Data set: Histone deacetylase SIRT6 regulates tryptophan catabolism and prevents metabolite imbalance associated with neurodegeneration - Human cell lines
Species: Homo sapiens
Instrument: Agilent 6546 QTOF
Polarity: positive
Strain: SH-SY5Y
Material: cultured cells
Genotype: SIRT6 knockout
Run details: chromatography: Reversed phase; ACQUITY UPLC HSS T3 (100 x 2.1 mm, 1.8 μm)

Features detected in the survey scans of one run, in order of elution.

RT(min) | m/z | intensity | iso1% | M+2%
6.49 | 157.076 | 3.0e4 | - | -
6.49 | 352.197 | 3.0e4 | 52 | -
6.49 | 916.181 | 2.9e4 | 43 | -
6.49 | 205.373 | 2.7e4 | - | -
6.49 | 703.387 | 2.7e4 | - | -
6.49 | 118.065 | 2.5e4 | - | -
6.49 | 203.081 | 2.4e4 | - | -
6.49 | 205.867 | 2.3e4 | - | -
6.49 | 205.391 | 2.3e4 | - | -
6.49 | 912.163 | 2.2e4 | 36 | -
6.49 | 409.471 | 2.2e4 | - | -
6.49 | 237.087 | 2.1e4 | - | -
6.49 | 205.829 | 2.1e4 | - | -
6.49 | 205.877 | 2.1e4 | - | -
6.49 | 160.076 | 2.0e4 | - | -
6.49 | 205.429 | 2.0e4 | - | -
6.49 | 305.022 | 1.9e4 | - | -
6.49 | 871.283 | 1.8e4 | 45 | -
6.49 | 205.449 | 1.8e4 | - | -
6.51 | 631.307 | 7.6e4 | 41 | -
6.51 | 390.187 | 6.1e4 | 21 | -
6.51 | 435.259 | 4.6e4 | - | -
6.51 | 205.334 | 4.4e4 | - | -
6.51 | 407.171 | 4.0e4 | 29 | -
6.51 | 788.171 | 3.8e4 | 28 | -
6.51 | 160.133 | 1.9e4 | - | -
6.53 | 449.200 | 2.6e4 | - | -
6.55 | 283.126 | 1.1e5 | 13 | -
6.55 | 340.163 | 1.1e5 | 19 | -
6.55 | 115.087 | 8.9e4 | - | -
6.55 | 453.150 | 5.7e4 | 28 | -
6.55 | 698.386 | 5.1e4 | 43 | -
6.55 | 96.081 | 4.7e4 | - | -
6.55 | 424.211 | 4.4e4 | - | -
6.55 | 255.042 | 3.5e4 | - | -
6.55 | 878.087 | 3.4e4 | - | -
6.55 | 311.128 | 3.2e4 | - | -
6.55 | 499.251 | 2.7e4 | - | -
6.55 | 679.222 | 2.4e4 | 44 | -
6.55 | 472.239 | 2.1e4 | - | -
6.55 | 223.093 | 2.0e4 | - | -
6.55 | 114.297 | 1.9e4 | - | -
6.57 | 204.061 | 9.2e4 | - | -
6.57 | 194.032 | 6.6e4 | - | -
6.57 | 117.549 | 5.2e4 | - | -
6.57 | 245.186 | 4.8e4 | - | -
6.57 | 153.578 | 3.2e4 | - | -
6.57 | 832.114 | 2.6e4 | 34 | -
6.57 | 239.070 | 2.5e4 | - | -
6.57 | 486.292 | 2.1e4 | - | -
6.59 | 246.127 | 1.4e5 | 16 | -
6.59 | 102.091 | 1.2e5 | - | -
6.59 | 497.202 | 8.9e4 | - | -
6.59 | 90.977 | 8.4e4 | - | -
6.59 | 80.948 | 4.4e4 | - | -
6.59 | 380.111 | 4.0e4 | - | -
6.59 | 125.535 | 3.6e4 | - | -
6.59 | 231.120 | 2.8e4 | - | -
6.59 | 109.560 | 2.3e4 | - | -
6.59 | 363.625 | 2.0e4 | - | -
6.61 | 293.113 | 1.2e5 | - | -
6.61 | 315.095 | 5.9e4 | - | -
6.61 | 498.017 | 5.6e4 | 69 | -
6.61 | 498.268 | 5.0e4 | - | -
6.61 | 510.193 | 4.8e4 | 51 | -
6.61 | 663.687 | 4.5e4 | 79 | -
6.61 | 349.696 | 2.1e4 | 44 | -
6.61 | 303.095 | 2.0e4 | - | -
6.61 | 419.231 | 2.0e4 | - | -
6.61 | 592.300 | 1.9e4 | 80 | -
6.63 | 508.002 | 1.2e5 | 14 | -
6.63 | 340.465 | 1.1e5 | 50 | -
6.63 | 530.245 | 4.2e4 | - | -
6.63 | 425.201 | 3.3e4 | - | -
6.63 | 403.218 | 2.4e4 | - | -
6.63 | 474.238 | 2.3e4 | - | -
6.63 | 172.956 | 2.2e4 | - | -
6.63 | 551.966 | 2.0e4 | - | -
6.65 | 249.087 | 1.5e5 | - | -
6.65 | 712.363 | 1.0e5 | - | -
6.65 | 830.587 | 7.7e4 | 126 | -
6.65 | 712.077 | 7.4e4 | - | -
6.65 | 237.071 | 5.8e4 | - | -
6.65 | 494.714 | 5.5e4 | - | -
6.65 | 473.135 | 4.8e4 | - | -
6.65 | 988.421 | 3.9e4 | - | -
6.65 | 502.250 | 3.6e4 | - | -
6.65 | 280.960 | 3.6e4 | - | -
6.65 | 996.904 | 3.5e4 | - | -
6.65 | 417.245 | 3.5e4 | - | -
6.65 | 830.419 | 3.2e4 | - | -
6.65 | 343.197 | 3.1e4 | - | -
6.65 | 712.792 | 2.5e4 | - | -
6.65 | 623.443 | 2.4e4 | - | -
6.65 | 406.218 | 2.4e4 | 55 | -
6.65 | 256.115 | 2.2e4 | - | -
6.65 | 434.572 | 1.9e4 | - | -
6.65 | 130.008 | 1.9e4 | - | -
6.68 | 295.165 | 1.2e5 | 19 | -
6.68 | 830.755 | 1.0e5 | 78 | -
6.68 | 712.219 | 9.7e4 | - | -
6.68 | 321.130 | 8.1e4 | - | -
6.68 | 712.506 | 8.0e4 | - | -
6.68 | 263.142 | 6.7e4 | - | -
6.68 | 261.130 | 5.2e4 | - | -
6.68 | 712.649 | 4.0e4 | - | -
6.68 | 573.287 | 3.5e4 | 51 | -
6.68 | 711.933 | 2.9e4 | 45 | -
6.68 | 623.317 | 2.8e4 | - | -
6.68 | 234.116 | 2.7e4 | - | -
6.70 | 327.134 | 1.3e5 | 16 | -
6.70 | 236.033 | 6.4e4 | - | -
6.70 | 158.118 | 6.3e4 | - | -
6.70 | 248.095 | 5.3e4 | - | -
6.70 | 433.208 | 4.2e4 | - | -
6.70 | 136.061 | 3.0e4 | - | -
6.70 | 277.118 | 2.9e4 | - | -
6.70 | 331.129 | 2.7e4 | - | -
6.70 | 604.282 | 2.3e4 | 60 | -
6.72 | 150.058 | 1.3e5 | - | -
6.72 | 146.063 | 1.2e5 | - | -
6.72 | 901.389 | 1.1e5 | - | -
6.72 | 451.198 | 1.1e5 | 47 | -
6.72 | 516.317 | 1.1e5 | 37 | -
6.72 | 923.370 | 1.1e5 | - | -
6.72 | 830.127 | 8.9e4 | 34 | -
6.72 | 383.130 | 8.3e4 | - | -
6.72 | 104.053 | 8.0e4 | - | -
6.72 | 405.568 | 6.3e4 | 30 | -
6.72 | 797.154 | 5.9e4 | 67 | -
6.72 | 420.545 | 5.7e4 | 33 | -
6.72 | 393.585 | 4.6e4 | - | -
6.72 | 398.223 | 4.6e4 | 50 | -
6.72 | 751.976 | 4.5e4 | - | -
6.72 | 427.094 | 4.2e4 | - | -
6.72 | 795.439 | 4.1e4 | 54 | -
6.72 | 136.025 | 3.9e4 | - | -
6.72 | 323.163 | 3.3e4 | - | -
6.72 | 824.115 | 2.9e4 | - | -
6.72 | 404.572 | 2.6e4 | - | -
6.72 | 417.216 | 2.6e4 | 53 | -
6.72 | 128.036 | 2.3e4 | - | -
6.72 | 673.538 | 2.1e4 | - | -
6.72 | 552.230 | 2.0e4 | - | -
6.74 | 383.228 | 6.4e4 | - | -
6.74 | 412.559 | 4.8e4 | 31 | -
6.74 | 427.218 | 3.7e4 | - | -
6.74 | 185.078 | 2.5e4 | - | -
6.74 | 286.139 | 2.3e4 | - | -
6.76 | 140.068 | 1.3e5 | - | -
6.76 | 826.260 | 1.1e5 | - | -
6.76 | 708.367 | 9.6e4 | - | -
6.76 | 708.511 | 9.4e4 | - | -
6.76 | 708.653 | 8.5e4 | - | -
6.76 | 826.595 | 7.7e4 | - | -
6.76 | 470.740 | 7.5e4 | 50 | -
6.76 | 826.094 | 7.5e4 | 135 | -
6.76 | 708.224 | 7.1e4 | - | -
6.76 | 703.933 | 6.4e4 | - | -
6.76 | 415.218 | 6.1e4 | - | -
6.76 | 821.087 | 6.0e4 | - | -
6.76 | 704.076 | 6.0e4 | - | -
6.76 | 703.789 | 5.5e4 | - | -
6.76 | 704.219 | 5.2e4 | - | -
6.76 | 708.797 | 5.0e4 | - | -
6.76 | 821.422 | 4.1e4 | - | -
6.76 | 118.094 | 3.9e4 | - | -
6.76 | 820.919 | 3.7e4 | 157 | -
6.76 | 708.081 | 3.4e4 | - | -
6.76 | 704.362 | 3.2e4 | - | -
6.76 | 991.311 | 3.0e4 | - | -
6.76 | 826.929 | 2.8e4 | - | -
6.76 | 620.074 | 2.7e4 | - | -
6.76 | 616.067 | 2.5e4 | - | -
6.76 | 708.939 | 2.5e4 | - | -
6.76 | 619.947 | 2.5e4 | - | -
6.76 | 616.193 | 2.5e4 | - | -
6.76 | 991.109 | 2.3e4 | - | -
6.76 | 225.110 | 2.3e4 | - | -
6.76 | 619.822 | 2.0e4 | - | -
6.76 | 703.647 | 2.0e4 | - | -
6.76 | 371.228 | 1.9e4 | - | -
6.76 | 413.239 | 1.9e4 | - | -
6.76 | 358.197 | 1.9e4 | - | -
6.78 | 279.686 | 8.4e4 | - | -
6.78 | 490.761 | 5.8e4 | - | -
6.78 | 825.925 | 3.1e4 | - | -
6.78 | 991.512 | 3.0e4 | - | -
6.78 | 145.049 | 2.5e4 | - | -
6.78 | 991.712 | 2.3e4 | - | -
6.80 | 958.948 | 1.5e5 | 64 | -
6.80 | 286.176 | 1.3e5 | 16 | -
6.80 | 959.282 | 1.2e5 | - | -
6.80 | 822.242 | 1.1e5 | - | -
6.80 | 822.099 | 1.0e5 | - | -
6.80 | 822.386 | 9.0e4 | - | -
6.80 | 958.780 | 8.8e4 | 166 | -
6.80 | 821.956 | 7.4e4 | - | -
6.80 | 130.050 | 7.1e4 | - | -
6.80 | 822.529 | 6.5e4 | - | -
6.80 | 319.136 | 5.5e4 | - | -
6.80 | 959.617 | 5.5e4 | - | -
6.80 | 822.672 | 4.9e4 | - | -
6.80 | 322.176 | 4.6e4 | - | -
6.80 | 722.795 | 2.5e4 | - | -
6.80 | 722.652 | 2.2e4 | - | -
6.80 | 843.089 | 2.0e4 | - | -
6.80 | 308.158 | 2.0e4 | - | -
6.82 | 901.612 | 1.6e5 | 92 | -
6.82 | 831.418 | 1.5e5 | - | -
6.82 | 733.227 | 1.1e5 | - | -
6.82 | 733.084 | 1.0e5 | - | -
6.82 | 855.097 | 1.0e5 | 78 | -
6.82 | 901.445 | 1.0e5 | 155 | -
6.82 | 733.371 | 8.8e4 | - | -
6.82 | 854.930 | 7.9e4 | 134 | -
6.82 | 732.941 | 7.5e4 | - | -
6.82 | 295.093 | 6.5e4 | - | -
6.82 | 782.362 | 6.2e4 | - | -
6.82 | 713.502 | 5.7e4 | - | -
6.82 | 733.514 | 5.6e4 | - | -
6.82 | 782.648 | 5.0e4 | - | -
6.82 | 962.942 | 5.0e4 | 92 | -
6.82 | 717.923 | 4.8e4 | - | -
6.82 | 715.355 | 4.6e4 | - | -
6.82 | 962.776 | 4.5e4 | 103 | -
6.82 | 464.128 | 3.8e4 | - | -
6.82 | 912.253 | 3.8e4 | - | -
6.82 | 102.091 | 3.6e4 | - | -
6.82 | 733.656 | 3.4e4 | - | -
6.82 | 854.763 | 3.2e4 | - | -
6.82 | 732.798 | 3.1e4 | 63 | -
6.82 | 825.524 | 3.1e4 | - | -
6.82 | 825.667 | 3.0e4 | - | -
6.82 | 641.700 | 2.9e4 | - | -
6.82 | 825.809 | 2.7e4 | - | -
6.82 | 717.351 | 2.7e4 | 70 | -
6.82 | 366.163 | 2.4e4 | - | -
6.82 | 972.610 | 2.4e4 | - | -
6.82 | 834.084 | 2.3e4 | - | -
6.82 | 641.826 | 2.2e4 | - | -
6.82 | 825.379 | 2.1e4 | - | -
6.82 | 387.224 | 1.9e4 | - | -
6.84 | 912.588 | 1.4e5 | 60 | -
6.84 | 997.500 | 1.3e5 | - | -
6.84 | 552.395 | 1.2e5 | - | -
6.84 | 912.922 | 1.1e5 | - | -
6.84 | 552.507 | 1.0e5 | - | -
6.84 | 912.420 | 9.7e4 | 145 | -
6.84 | 790.067 | 8.4e4 | - | -
6.84 | 921.406 | 8.2e4 | 56 | -
6.84 | 552.284 | 8.1e4 | 103 | -
6.84 | 713.216 | 7.5e4 | - | -
6.84 | 357.213 | 7.4e4 | - | -
6.84 | 713.359 | 7.4e4 | - | -
6.84 | 713.074 | 7.2e4 | - | -
6.84 | 790.208 | 6.7e4 | - | -
6.84 | 447.238 | 6.6e4 | - | -
6.84 | 921.740 | 6.6e4 | - | -
6.84 | 836.908 | 6.4e4 | 123 | -
6.84 | 782.505 | 6.2e4 | - | -
6.84 | 834.413 | 6.0e4 | 81 | -
6.84 | 921.239 | 5.9e4 | 144 | -
6.84 | 441.234 | 5.8e4 | - | -
6.84 | 700.224 | 5.7e4 | - | -
6.84 | 700.081 | 5.7e4 | - | -
6.84 | 717.780 | 5.5e4 | - | -
6.84 | 789.778 | 5.5e4 | - | -
6.84 | 552.729 | 5.4e4 | - | -
6.84 | 717.637 | 5.4e4 | - | -
6.84 | 834.245 | 5.4e4 | 116 | -
6.84 | 316.186 | 5.3e4 | - | -
6.84 | 816.593 | 5.1e4 | - | -
6.84 | 782.219 | 4.6e4 | - | -
6.84 | 700.367 | 4.5e4 | - | -
6.84 | 715.499 | 4.4e4 | - | -
6.84 | 552.172 | 4.4e4 | - | -
6.84 | 717.494 | 4.4e4 | - | -
6.84 | 712.931 | 4.3e4 | - | -
6.84 | 913.255 | 4.0e4 | - | -
6.84 | 790.350 | 4.0e4 | - | -
6.84 | 782.791 | 3.7e4 | - | -
6.84 | 612.696 | 3.6e4 | - | -
6.84 | 836.741 | 3.4e4 | 232 | -
6.84 | 816.926 | 3.4e4 | - | -
6.84 | 552.840 | 3.2e4 | - | -
6.84 | 718.068 | 3.2e4 | - | -
6.84 | 715.641 | 3.1e4 | - | -
6.84 | 715.213 | 3.1e4 | - | -
6.84 | 921.072 | 2.8e4 | - | -
6.84 | 980.112 | 2.7e4 | - | -
6.84 | 844.415 | 2.7e4 | 87 | -
6.84 | 922.075 | 2.7e4 | - | -
6.84 | 844.583 | 2.6e4 | 79 | -
6.84 | 790.494 | 2.5e4 | - | -
6.84 | 972.777 | 2.5e4 | - | -
6.84 | 718.212 | 2.4e4 | - | -
6.84 | 789.635 | 2.3e4 | - | -
6.84 | 916.417 | 2.3e4 | - | -
6.84 | 838.911 | 2.3e4 | 101 | -
6.84 | 612.572 | 2.1e4 | - | -
6.86 | 344.181 | 1.2e5 | - | -
6.86 | 201.160 | 1.2e5 | - | -
6.86 | 223.141 | 1.1e5 | - | -
6.86 | 295.165 | 8.1e4 | - | -
6.86 | 789.920 | 7.3e4 | - | -
6.86 | 542.245 | 5.9e4 | - | -
6.86 | 794.412 | 4.9e4 | - | -
6.86 | 681.069 | 4.7e4 | - | -
6.86 | 699.938 | 4.6e4 | - | -
6.86 | 794.245 | 3.8e4 | 124 | -
6.86 | 816.426 | 3.1e4 | 144 | -
6.86 | 794.746 | 3.0e4 | - | -
6.86 | 612.823 | 2.9e4 | - | -
6.86 | 839.080 | 2.7e4 | - | -
6.86 | 715.789 | 2.2e4 | - | -
6.88 | 677.494 | 5.6e4 | - | -
6.88 | 790.242 | 5.2e4 | - | -
6.88 | 790.409 | 5.1e4 | - | -
6.88 | 677.638 | 4.7e4 | - | -
6.88 | 841.415 | 4.4e4 | 87 | -
6.88 | 681.212 | 4.4e4 | - | -
6.88 | 677.350 | 4.2e4 | - | -
6.88 | 841.249 | 3.9e4 | 119 | -
6.88 | 514.249 | 3.7e4 | - | -
6.88 | 338.134 | 3.1e4 | - | -
6.88 | 860.035 | 3.0e4 | - | -
6.88 | 275.146 | 2.9e4 | - | -
6.88 | 863.424 | 2.8e4 | - | -
6.88 | 859.892 | 2.7e4 | - | -
6.88 | 721.501 | 2.7e4 | - | -
6.88 | 859.603 | 2.2e4 | - | -
6.91 | 265.154 | 1.2e5 | - | -
6.91 | 300.192 | 6.2e4 | - | -
6.91 | 860.179 | 2.6e4 | - | -
6.91 | 403.218 | 1.9e4 | - | -
6.93 | 158.117 | 8.3e4 | - | -
6.93 | 709.222 | 7.0e4 | - | -
6.93 | 729.232 | 5.7e4 | - | -
6.93 | 729.376 | 5.3e4 | - | -
6.93 | 850.603 | 4.6e4 | - | -
6.93 | 729.519 | 4.6e4 | - | -
6.93 | 729.090 | 4.1e4 | - | -
6.93 | 996.503 | 4.0e4 | - | -
6.93 | 850.436 | 3.9e4 | 111 | -
6.93 | 999.099 | 3.9e4 | - | -
6.93 | 863.174 | 3.6e4 | - | -
6.93 | 711.647 | 3.5e4 | - | -
6.93 | 850.936 | 3.4e4 | - | -
6.93 | 999.298 | 3.1e4 | - | -
6.93 | 711.790 | 3.0e4 | - | -
6.93 | 839.923 | 2.9e4 | 96 | -
6.93 | 958.448 | 2.8e4 | - | -
6.93 | 916.581 | 2.5e4 | - | -
6.93 | 729.663 | 2.4e4 | - | -
6.93 | 995.502 | 2.3e4 | - | -
6.95 | 178.053 | 1.2e5 | - | -
6.95 | 992.107 | 1.0e5 | - | -
6.95 | 549.734 | 9.8e4 | - | -
6.95 | 997.105 | 9.2e4 | - | -
6.95 | 827.257 | 9.2e4 | 93 | -
6.95 | 996.904 | 9.0e4 | - | -
6.95 | 709.364 | 8.1e4 | - | -
6.95 | 996.704 | 7.4e4 | - | -
6.95 | 907.926 | 7.3e4 | 122 | -
6.95 | 827.090 | 7.1e4 | 145 | -
6.95 | 786.212 | 7.1e4 | - | -
6.95 | 916.912 | 7.0e4 | 84 | -
6.95 | 709.507 | 6.9e4 | - | -
6.95 | 997.305 | 6.9e4 | - | -
6.95 | 786.069 | 6.6e4 | - | -
6.95 | 549.176 | 6.5e4 | - | -
6.95 | 863.317 | 6.0e4 | - | -
6.95 | 832.750 | 5.9e4 | - | -
6.95 | 709.079 | 5.7e4 | - | -
6.95 | 549.845 | 5.7e4 | - | -
6.95 | 401.203 | 5.3e4 | - | -
6.95 | 832.917 | 5.3e4 | - | -
6.95 | 713.786 | 5.2e4 | - | -
6.95 | 785.925 | 5.1e4 | - | -
6.95 | 916.746 | 5.0e4 | 131 | -
6.95 | 786.356 | 4.9e4 | - | -
6.95 | 728.044 | 4.8e4 | 60 | -
6.95 | 907.759 | 4.6e4 | 207 | -
6.95 | 713.930 | 4.5e4 | - | -
6.95 | 829.919 | 4.5e4 | 79 | -
6.95 | 593.905 | 4.4e4 | - | -
6.95 | 200.035 | 4.0e4 | - | -
6.95 | 594.105 | 3.9e4 | - | -
6.95 | 778.653 | 3.9e4 | - | -
6.95 | 410.155 | 3.9e4 | - | -
6.95 | 778.367 | 3.9e4 | - | -
6.95 | 778.510 | 3.8e4 | - | -
6.95 | 624.325 | 3.8e4 | - | -
6.95 | 713.643 | 3.7e4 | - | -
6.95 | 269.095 | 3.6e4 | - | -
6.95 | 714.073 | 3.5e4 | - | -
6.95 | 711.504 | 3.4e4 | - | -
6.95 | 958.615 | 3.3e4 | - | -
6.95 | 995.903 | 3.2e4 | - | -
